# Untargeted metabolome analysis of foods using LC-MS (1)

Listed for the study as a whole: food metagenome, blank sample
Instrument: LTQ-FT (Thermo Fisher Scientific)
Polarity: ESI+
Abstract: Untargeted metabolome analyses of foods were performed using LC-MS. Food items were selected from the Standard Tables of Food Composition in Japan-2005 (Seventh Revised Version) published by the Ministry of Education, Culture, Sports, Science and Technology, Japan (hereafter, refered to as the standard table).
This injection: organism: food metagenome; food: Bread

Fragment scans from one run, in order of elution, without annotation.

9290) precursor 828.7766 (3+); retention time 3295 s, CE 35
strong (>30%): 1971.237 1925.979 1890.099 803.717
medium (5-30%): 1998.876 1987.512 1985.588 1980.026 1963.218 1915.379 1848.351 1370.465 1140.481 1139.679 1115.695 1114.634 1073.471 1039.387 970.913 908.460 798.670 685.871

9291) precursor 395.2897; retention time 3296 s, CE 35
strong (>30%): 377.275
medium (5-30%): 378.322 359.314 348.272
weak (<5%): 360.356 330.222

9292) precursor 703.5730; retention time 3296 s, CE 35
strong (>30%): 688.492 686.611 685.733 671.798 663.679 431.823
medium (5-30%): 694.854 694.045 685.045 670.905 668.100 667.288 656.531 631.629 626.631 625.688 566.487 560.165 528.185 527.514 334.303 320.120

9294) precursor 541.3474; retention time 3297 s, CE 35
strong (>30%): 523.358
medium (5-30%): 524.372 505.306 488.431 487.420 458.443 457.468
weak (<5%): 506.467

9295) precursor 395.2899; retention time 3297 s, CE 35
strong (>30%): 377.290
medium (5-30%): 378.329 359.309 348.285 330.248

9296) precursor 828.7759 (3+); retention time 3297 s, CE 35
strong (>30%): 1980.923 1954.165 1950.793 803.837
medium (5-30%): 1984.889 1983.742 1982.196 1976.924 1964.096 1952.460 1900.784 1895.348 1370.503 1139.881 1115.663 1114.665 1073.494 1032.614 956.820 908.861 819.835 686.037

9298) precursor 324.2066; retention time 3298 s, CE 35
strong (>30%): 268.135
weak (<5%): 212.160

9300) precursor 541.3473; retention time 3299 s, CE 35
strong (>30%): 524.358 523.403
medium (5-30%): 505.319 488.432 487.454 458.398 457.385
weak (<5%): 506.438

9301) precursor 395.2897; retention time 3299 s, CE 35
strong (>30%): 377.344
medium (5-30%): 378.295 359.323 348.283 330.276
weak (<5%): 360.422

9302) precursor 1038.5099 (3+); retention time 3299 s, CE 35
strong (>30%): 1988.063 1977.158 1962.587 1930.875 1901.566 1892.144 989.193
medium (5-30%): 1975.042 1970.966 1956.635 1935.682 1924.452 1822.388 1412.223 1329.676 1237.198 1236.514 1228.483 1160.470 1129.669 1001.042 956.923

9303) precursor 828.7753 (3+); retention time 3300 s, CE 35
strong (>30%): 1997.887 1993.468 1968.083 1957.392 1954.717 1934.349 804.173
medium (5-30%): 1999.059 1987.150 1948.551 1935.150 1932.556 1887.514 1882.678 1705.624 1140.721 1140.006 1115.534 1114.657 1033.683 754.553 686.090

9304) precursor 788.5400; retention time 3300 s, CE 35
strong (>30%): 603.486
medium (5-30%): 774.026 771.133 770.361 682.116 666.632 530.517
weak (<5%): 746.556 742.675 741.691 714.213 698.534 524.437 508.015 500.543 361.303 342.306

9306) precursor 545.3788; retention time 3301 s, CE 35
strong (>30%): 527.395 509.375
medium (5-30%): 491.462 473.406 461.374 443.480
weak (<5%): 522.455 490.546

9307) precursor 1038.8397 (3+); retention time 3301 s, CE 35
strong (>30%): 1999.474 1928.060
medium (5-30%): 1982.937 1979.791 1976.096 1966.291 1965.450 1954.827 1950.023 1945.450 1921.298 1849.214 1329.846 1228.537 1026.749 1001.085 996.609 995.102 988.983 983.125 909.582 641.325

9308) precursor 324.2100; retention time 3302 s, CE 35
strong (>30%): 268.140
weak (<5%): 212.171

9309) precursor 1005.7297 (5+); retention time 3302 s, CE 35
strong (>30%): 1985.099 1984.126 1965.813 1947.698 1920.601 1208.654 1180.260 1127.673 967.060
medium (5-30%): 1992.906 1979.119 1945.987 1936.651 1927.721 1911.856 1907.040 1873.445 1858.768 1183.587 1099.048 968.506 947.932

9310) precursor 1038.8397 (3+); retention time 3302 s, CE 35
strong (>30%): 1959.727 1936.932
medium (5-30%): 1999.706 1997.787 1994.954 1990.594 1983.162 1979.565 1971.431 1965.825 1923.601 1916.339 1914.087 1902.688 1864.475 1249.450 1207.490 1168.886 1150.558 1022.635 1000.877 999.981

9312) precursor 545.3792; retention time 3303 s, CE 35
strong (>30%): 527.389 509.379
medium (5-30%): 526.502 491.342 473.418 461.399 443.473

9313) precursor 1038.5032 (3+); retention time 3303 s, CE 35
strong (>30%): 1995.874 1992.822 1981.208 1976.078 1959.187 1940.935
medium (5-30%): 1987.964 1979.719 1971.199 1948.709 1946.183 1937.246 1932.509 1910.375 1903.224 1236.773 1200.548 1169.508 1138.565 1017.667 995.396 838.193

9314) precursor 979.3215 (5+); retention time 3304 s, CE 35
strong (>30%): 1994.075 1984.582 1970.321 1963.822 1822.018 1094.950
medium (5-30%): 1988.524 1977.910 1969.031 1959.344 1957.941 1956.147 1949.467 1945.088 1926.693 1897.325 1847.238 1165.893 1147.386 952.245 940.539 917.838

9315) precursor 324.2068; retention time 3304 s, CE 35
strong (>30%): 268.137
weak (<5%): 212.105

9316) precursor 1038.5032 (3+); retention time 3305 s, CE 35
strong (>30%): 1983.736 1976.351 1930.773
medium (5-30%): 1994.903 1950.135 1934.558 1921.265 1916.039 1835.670 1678.314 1672.458 1338.587 1228.123
weak (<5%): 1961.639 1959.787 1929.509 1862.844 1240.437 1168.988 1017.604 1009.995 989.186

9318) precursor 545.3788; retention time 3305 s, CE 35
strong (>30%): 527.329 509.369
medium (5-30%): 491.508 461.370 443.455
weak (<5%): 490.808 473.458

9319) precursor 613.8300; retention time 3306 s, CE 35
strong (>30%): 577.039 453.651 387.162 198.125

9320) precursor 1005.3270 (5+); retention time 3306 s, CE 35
strong (>30%): 1998.036 1989.561 1960.078 1952.941 1934.820
medium (5-30%): 1992.462 1988.232 1982.861 1981.541 1976.512 1971.644 1961.688 1943.493 1941.601 1904.253 1867.398 1208.660 1180.287 1127.778 1098.989 1054.051 944.373

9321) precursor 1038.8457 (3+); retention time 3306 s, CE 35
strong (>30%): 1975.942 1965.242 1850.657
medium (5-30%): 1999.820 1990.797 1987.305 1986.426 1973.087 1970.682 1957.442 1914.273 1883.993 1168.990 1168.363 1155.177 1147.270 1082.147
weak (<5%): 1968.854 1939.772 1245.095 1237.144 950.836

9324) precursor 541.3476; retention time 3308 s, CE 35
strong (>30%): 523.378
medium (5-30%): 505.307 487.457 457.371
weak (<5%): 469.353 391.403

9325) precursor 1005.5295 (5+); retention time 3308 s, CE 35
strong (>30%): 1990.976 1980.939 1978.595 1972.554 1964.881 1963.169 1934.017
medium (5-30%): 1999.128 1954.957 1945.785 1925.557 1862.982 1465.717 1208.404 1180.304 1128.276 1127.583 1099.419 984.669 966.956 934.744 902.613

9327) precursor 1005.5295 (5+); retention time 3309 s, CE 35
strong (>30%): 1991.726 1989.432
medium (5-30%): 1987.788 1983.447 1979.168 1965.198 1957.961 1951.730 966.746
weak (<5%): 1973.961 1967.791 1957.274 1949.887 1936.742 1917.681 1208.631 1180.151 1127.431 1099.198

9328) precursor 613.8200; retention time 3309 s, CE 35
strong (>30%): 596.204 595.358 592.391 577.628 526.448 508.351
medium (5-30%): 597.355 593.528 585.590 581.302 578.554 571.829 555.276 551.586 518.658 493.159 483.272 481.156 470.112 417.201 385.401 209.944
